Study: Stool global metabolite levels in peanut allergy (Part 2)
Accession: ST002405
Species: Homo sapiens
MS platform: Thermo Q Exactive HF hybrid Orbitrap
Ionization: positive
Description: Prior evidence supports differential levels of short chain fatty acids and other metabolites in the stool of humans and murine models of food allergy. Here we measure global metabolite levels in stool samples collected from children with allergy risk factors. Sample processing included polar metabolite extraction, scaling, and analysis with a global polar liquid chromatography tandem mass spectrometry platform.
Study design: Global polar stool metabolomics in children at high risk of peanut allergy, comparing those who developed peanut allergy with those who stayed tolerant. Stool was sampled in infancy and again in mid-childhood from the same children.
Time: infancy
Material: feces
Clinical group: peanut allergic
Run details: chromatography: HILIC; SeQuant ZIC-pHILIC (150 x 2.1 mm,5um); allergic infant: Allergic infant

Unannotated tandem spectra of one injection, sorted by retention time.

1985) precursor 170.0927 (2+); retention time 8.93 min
| Product m/z | I |
| :-: | :-: |
| 56.0504 | 4 |
| 68.0503 | 3 |
| 81.0455 | 4 |
| 83.0611 | 17 |
| 96.0688 | 9 |
| 97.0766 | 5 |
| 109.0765 | 15 |
| 124.0872 | 100 |
| 170.0926 | 60 |

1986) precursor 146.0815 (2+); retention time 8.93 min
| Product m/z | I |
| :-: | :-: |
| 82.0658 | 42 |
| 100.0762 | 87 |
| 128.0707 | 4 |
| 146.0813 | 100 |

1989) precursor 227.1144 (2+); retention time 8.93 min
| Product m/z | I |
| :-: | :-: |
| 70.0660 | 15 |
| 83.0613 | 12 |
| 84.0451 | 9 |
| 110.0718 | 57 |
| 116.0710 | 18 |
| 156.0770 | 100 |
| 166.0612 | 8 |
| 181.1107 | 8 |
| 209.1045 | 27 |
| 227.1163 | 47 |

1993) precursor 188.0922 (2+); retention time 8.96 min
| Product m/z | I |
| :-: | :-: |
| 70.0660 | 21 |
| 100.0762 | 15 |
| 115.0630 | 23 |
| 116.0711 | 14 |
| 117.0742 | 23 |
| 128.0709 | 49 |
| 142.0863 | 54 |
| 146.0602 | 25 |
| 170.0816 | 15 |
| 188.0919 | 100 |

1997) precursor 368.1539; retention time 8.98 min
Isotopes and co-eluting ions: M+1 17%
| Product m/z | I |
| :-: | :-: |
| 55.0551 | 9 |
| 72.0816 | 59 |
| 118.0866 | 100 |
| 368.1512 | 4 |

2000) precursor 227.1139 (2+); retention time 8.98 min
| Product m/z | I |
| :-: | :-: |
| 70.0659 | 11 |
| 83.0611 | 12 |
| 84.0450 | 10 |
| 110.0717 | 68 |
| 116.0710 | 15 |
| 156.0770 | 100 |
| 166.0611 | 9 |
| 181.1100 | 10 |
| 209.1041 | 33 |
| 227.1154 | 56 |

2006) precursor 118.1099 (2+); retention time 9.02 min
| Product m/z | I |
| :-: | :-: |
| 55.0552 | 17 |
| 72.0816 | 100 |

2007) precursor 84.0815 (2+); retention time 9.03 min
| Product m/z | I |
| :-: | :-: |
| 55.0552 | 1 |
| 56.0504 | 13 |
| 67.0550 | 1 |
| 74.7583 | 1 |
| 74.7684 | 1 |
| 77.9447 | 1 |
| 78.0673 | 1 |
| 81.5481 | 1 |
| 84.0815 | 100 |
| 93.6986 | 1 |

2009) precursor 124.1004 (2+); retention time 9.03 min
| Product m/z | I |
| :-: | :-: |
| 59.0685 | 18 |
| 77.0920 | 100 |
| 83.0611 | 3 |

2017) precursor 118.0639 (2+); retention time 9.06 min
| Product m/z | I |
| :-: | :-: |
| 55.0552 | 15 |
| 72.0816 | 100 |

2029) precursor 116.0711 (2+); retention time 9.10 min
| Product m/z | I |
| :-: | :-: |
| 70.0660 | 100 |
| 116.0710 | 29 |

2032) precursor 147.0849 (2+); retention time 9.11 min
| Product m/z | I |
| :-: | :-: |
| 82.0660 | 9 |
| 83.0691 | 36 |
| 86.0607 | 4 |
| 100.0762 | 19 |
| 101.0796 | 72 |
| 147.0850 | 100 |
